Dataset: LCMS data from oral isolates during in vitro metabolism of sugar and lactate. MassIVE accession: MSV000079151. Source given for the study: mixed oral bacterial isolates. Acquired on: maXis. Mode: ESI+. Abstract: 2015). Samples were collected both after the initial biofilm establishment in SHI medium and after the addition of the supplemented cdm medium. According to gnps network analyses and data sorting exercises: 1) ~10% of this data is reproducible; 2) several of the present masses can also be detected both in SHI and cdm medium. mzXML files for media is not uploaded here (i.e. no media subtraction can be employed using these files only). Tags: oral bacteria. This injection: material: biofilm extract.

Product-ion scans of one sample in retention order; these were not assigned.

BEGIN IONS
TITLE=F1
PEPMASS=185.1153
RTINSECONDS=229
92.0586 9
128.0429 9
129.0515 11
138.0583 17
140.0516 11
142.0418 19
151.0470 53
152.0629 11
156.0770 9
160.0504 100
162.0453 15
166.9641 10
169.0561 62
171.1066 10
172.0595 9
178.0606 11
183.0916 16
185.1131 45
END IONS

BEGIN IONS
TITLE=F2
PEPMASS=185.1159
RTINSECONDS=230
91.0551 14
124.0459 17
129.0563 15
132.9677 22
134.0249 13
137.0497 14
138.0615 15
142.0395 25
143.0111 13
151.0433 50
152.0163 13
155.0767 15
159.0473 13
160.0511 100
169.0547 53
174.0557 13
181.0724 16
185.1164 30
END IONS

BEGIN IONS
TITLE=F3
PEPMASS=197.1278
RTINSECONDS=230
106.0209 20
110.9499 21
129.1262 23
137.0741 21
141.0544 20
143.0754 29
144.0791 39
151.0394 27
152.1172 20
154.0647 22
155.0643 24
156.0685 36
164.0709 19
164.1474 26
178.9257 26
179.0997 20
184.0626 30
197.1245 100
END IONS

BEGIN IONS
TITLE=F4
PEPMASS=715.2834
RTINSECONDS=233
290.9510 100
328.1586 100
412.9158 73
414.8714 73
417.4982 92
469.3426 92
493.1151 76
519.4659 82
540.9849 76
562.0437 90
589.0317 87
595.3337 73
614.3617 86
618.0421 84
652.0420 82
654.0458 84
676.5389 81
698.0549 82
END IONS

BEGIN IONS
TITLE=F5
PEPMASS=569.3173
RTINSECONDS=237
202.9572 7
211.0458 5
216.9879 6
253.1055 6
255.1227 6
287.1144 6
311.9391 5
323.1524 6
339.1881 6
341.2254 5
366.1294 7
417.0920 8
441.4880 6
523.2379 6
524.5270 7
544.2588 12
552.7784 7
569.3132 100
END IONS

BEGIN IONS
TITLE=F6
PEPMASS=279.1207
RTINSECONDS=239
119.0154 14
129.0900 13
156.9834 12
164.0123 11
164.9031 11
166.9488 12
175.0858 30
184.1058 12
186.0886 19
190.1247 12
191.1024 13
194.9350 12
203.1226 13
217.0524 11
231.1105 44
232.1159 18
234.1445 11
279.1177 100
END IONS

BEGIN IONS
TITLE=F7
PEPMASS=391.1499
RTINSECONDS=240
120.0794 9
120.9774 7
149.0229 11
150.0695 8
177.0097 21
179.0029 7
221.9409 7
233.1103 7
251.1048 7
283.9935 7
309.0950 8
328.9922 8
332.1147 8
340.1833 16
340.6818 7
347.1995 11
389.1431 7
391.1471 100
END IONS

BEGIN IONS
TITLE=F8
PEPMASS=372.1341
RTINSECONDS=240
132.0737 16
247.0937 14
253.0987 14
268.0777 18
270.0494 14
270.1083 16
299.1692 13
305.1381 20
317.9929 14
330.0651 14
338.0005 20
339.9896 26
348.0047 20
349.0046 18
353.1152 16
355.9532 14
360.0166 16
372.1347 100
END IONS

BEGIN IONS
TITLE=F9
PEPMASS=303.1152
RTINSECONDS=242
120.0947 15
125.0364 18
130.0640 32
174.0676 18
178.0908 15
181.0269 20
185.1388 14
211.0978 18
216.0333 20
225.1605 14
234.0623 16
257.0463 17
261.1049 15
265.9022 15
266.0775 15
284.1335 32
284.1914 18
303.1121 100
END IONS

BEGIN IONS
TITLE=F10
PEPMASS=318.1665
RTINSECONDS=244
130.0595 7
132.0465 9
133.0591 8
147.0037 7
186.1340 9
187.0529 7
196.0677 13
212.9380 7
222.1516 8
227.9494 8
229.0746 8
239.0855 7
240.8551 8
272.0975 10
300.1650 8
309.1302 8
316.1561 8
318.1637 100
END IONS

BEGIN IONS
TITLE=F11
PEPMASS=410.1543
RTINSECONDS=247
189.0405 20
193.1331 27
210.0322 22
218.9301 21
240.9724 21
263.1413 20
265.1078 20
277.0955 20
320.1686 21
326.1395 22
351.0781 21
359.1803 21
362.1889 37
362.6837 24
363.1911 21
373.1791 21
402.2052 21
410.1505 100
END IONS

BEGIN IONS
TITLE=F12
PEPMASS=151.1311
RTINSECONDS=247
105.0539 6
106.0665 6
107.0748 13
108.0792 5
115.0711 5
118.0664 6
120.0798 20
121.0847 8
122.0952 7
131.0033 6
132.0033 11
132.0829 4
133.0866 5
134.0966 37
135.1042 100
136.1043 10
136.8972 5
151.1304 17
END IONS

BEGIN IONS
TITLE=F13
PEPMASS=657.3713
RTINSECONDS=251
188.9138 5
251.9919 7
301.9848 6
326.1755 8
371.0891 5
381.0150 5
392.0880 6
423.5142 6
429.2509 5
460.9716 6
510.4793 8
528.0656 5
615.8234 5
616.5546 6
622.0519 5
650.0065 5
653.4360 6
657.3660 100
END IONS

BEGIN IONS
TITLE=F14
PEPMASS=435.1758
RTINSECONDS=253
151.0365 15
195.0601 11
207.0568 26
229.0203 11
251.1395 13
252.1277 12
277.1006 12
384.2010 47
384.7017 11
385.2064 23
387.9689 12
395.1084 11
395.2090 26
421.4728 13
432.1627 15
432.6661 36
433.1634 24
435.1729 100
END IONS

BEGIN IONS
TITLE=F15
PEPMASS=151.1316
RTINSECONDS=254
93.0543 9
105.0703 5
106.0333 8
110.9725 6
115.0562 8
116.0488 8
118.0642 7
118.9655 5
120.0815 8
122.0898 8
132.0063 7
133.0866 5
134.0527 9
134.0947 64
135.1035 100
135.1625 7
136.1053 9
151.1284 49
END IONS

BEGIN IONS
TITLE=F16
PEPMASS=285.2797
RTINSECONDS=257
107.0254 4
118.0729 3
118.1031 4
127.0833 4
128.0498 3
130.0649 100
131.0689 9
135.0777 3
159.0976 4
170.0627 10
171.0639 4
193.1166 4
207.1694 4
217.0760 4
234.8974 4
258.1573 3
264.0590 3
267.1122 4
END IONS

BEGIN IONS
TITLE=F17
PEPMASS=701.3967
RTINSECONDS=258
252.9722 8
271.1201 8
274.1564 8
284.8797 7
298.9937 9
361.0483 7
368.8879 9
379.2108 8
410.8927 8
461.9891 7
506.0822 8
509.0324 7
547.8906 8
588.1730 8
644.0099 43
645.0099 10
656.2930 8
701.3865 100
END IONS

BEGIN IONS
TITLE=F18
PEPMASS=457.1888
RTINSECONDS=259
190.0122 6
190.0424 7
195.0184 6
252.8771 5
274.0838 6
275.9716 5
281.0065 7
324.9796 6
406.2185 31
406.7212 11
407.2082 5
413.2640 5
414.7015 5
416.1172 6
419.2205 6
454.6767 21
455.1752 5
457.1837 100
END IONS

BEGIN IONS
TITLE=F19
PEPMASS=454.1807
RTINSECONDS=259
155.1214 22
161.0590 32
189.0396 26
233.0689 32
257.0687 23
277.0930 65
279.0882 27
303.9696 24
308.9971 22
345.0705 24
365.1590 23
367.0211 24
403.3194 24
403.7218 24
406.2157 51
406.7132 56
414.7339 23
454.1771 100
END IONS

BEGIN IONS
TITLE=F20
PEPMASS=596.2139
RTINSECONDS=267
227.1656 61
245.0986 53
287.0974 55
316.9467 56
335.9775 62
348.0193 71
401.2954 57
431.0626 57
509.2340 57
531.7072 57
536.2132 70
545.2280 56
545.9772 54
546.2330 53
546.7378 74
549.2092 51
552.5630 52
593.2028 100
END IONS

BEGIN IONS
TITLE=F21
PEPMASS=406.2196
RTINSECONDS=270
101.9500 6
110.9750 6
164.9796 5
166.0914 6
187.9820 7
188.1067 5
214.9872 5
241.0680 6
267.9146 5
276.1533 6
277.0900 5
293.1480 5
307.1664 6
327.2219 5
385.0653 6
404.1949 6
404.7151 6
406.2154 100
END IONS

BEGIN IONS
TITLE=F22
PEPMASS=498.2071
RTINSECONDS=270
149.1395 22
179.0347 20
196.0869 20
197.0859 21
207.0560 28
210.1128 19
233.0692 21
260.0804 19
276.9906 20
347.0583 25
419.2242 20
436.7002 19
447.7623 22
450.2386 96
450.7471 58
451.2400 32
458.2231 21
498.2000 100
END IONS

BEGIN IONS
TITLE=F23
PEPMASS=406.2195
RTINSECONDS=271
110.9729 8
134.0594 7
171.0597 8
174.0504 8
194.0074 9
270.0199 8
297.0626 9
321.2004 9
323.0700 7
325.1373 8
327.2254 8
330.9659 8
341.1075 8
341.2399 7
349.9414 10
403.7030 8
404.1966 12
406.2192 100
END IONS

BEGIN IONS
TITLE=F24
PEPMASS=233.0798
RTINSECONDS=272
91.0569 9
105.0335 7
106.0332 7
136.0369 8
148.0285 8
157.0756 8
157.9899 7
170.9895 8
176.1308 7
181.0804 7
189.9710 9
192.9478 8
197.0245 11
203.0989 9
215.1269 8
215.9659 11
216.1443 8
233.0773 100
END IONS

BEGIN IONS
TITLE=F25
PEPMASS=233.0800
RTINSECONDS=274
91.0551 5
98.9701 5
105.0344 5
107.0110 5
110.9772 5
130.0678 12
145.0197 5
149.0181 5
151.0315 5
162.1165 6
188.9848 6
199.9771 6
205.0692 5
207.9664 5
212.0038 5
214.9144 7
215.1128 6
233.0774 100
END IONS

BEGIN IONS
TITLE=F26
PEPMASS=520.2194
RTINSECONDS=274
132.9856 13
145.0197 20
168.9760 13
233.0674 28
277.1399 14
280.0964 13
321.1806 13
324.0725 13
338.9755 15
365.1628 14
414.1968 25
472.2549 100
472.7584 51
473.2577 35
474.2490 15
480.2235 14
480.2525 24
520.2170 69
END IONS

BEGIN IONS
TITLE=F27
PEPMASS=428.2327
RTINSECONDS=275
133.0912 6
160.0806 5
192.8704 5
231.0486 6
243.0467 7
249.1533 5
254.1477 6
278.1115 7
284.8393 5
289.1040 6
296.2058 6
344.3795 6
383.0220 6
388.7336 5
400.8563 5
417.7466 6
425.2209 6
428.2294 100
END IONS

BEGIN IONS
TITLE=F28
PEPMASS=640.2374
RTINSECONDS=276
232.9614 32
259.0059 28
312.1008 38
335.2557 27
413.2640 30
414.9568 31
429.1476 34
436.5300 28
513.2661 37
532.4648 30
580.7632 29
589.7622 44
590.2790 33
602.0120 50
615.9713 29
637.2341 33
637.7279 30
640.2345 100
END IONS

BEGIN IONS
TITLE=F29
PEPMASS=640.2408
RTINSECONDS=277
227.0667 60
248.0017 55
353.9626 52
365.1475 53
371.2614 62
392.0680 61
440.9110 61
477.6513 56
511.5676 57
515.0576 53
535.0855 53
562.0131 52
579.2534 68
580.7584 100
589.2643 53
589.7645 72
602.0118 57
637.7229 52
END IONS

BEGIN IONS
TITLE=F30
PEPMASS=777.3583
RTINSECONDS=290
233.1286 19
264.8908 14
269.9319 15
356.1341 18
400.4590 16
425.9669 17
440.5019 15
496.4313 17
502.6050 19
622.0222 16
635.0494 14
636.2988 15
675.1583 17
684.9984 12
750.3600 23
762.1890 14
774.7897 16
777.3503 100
END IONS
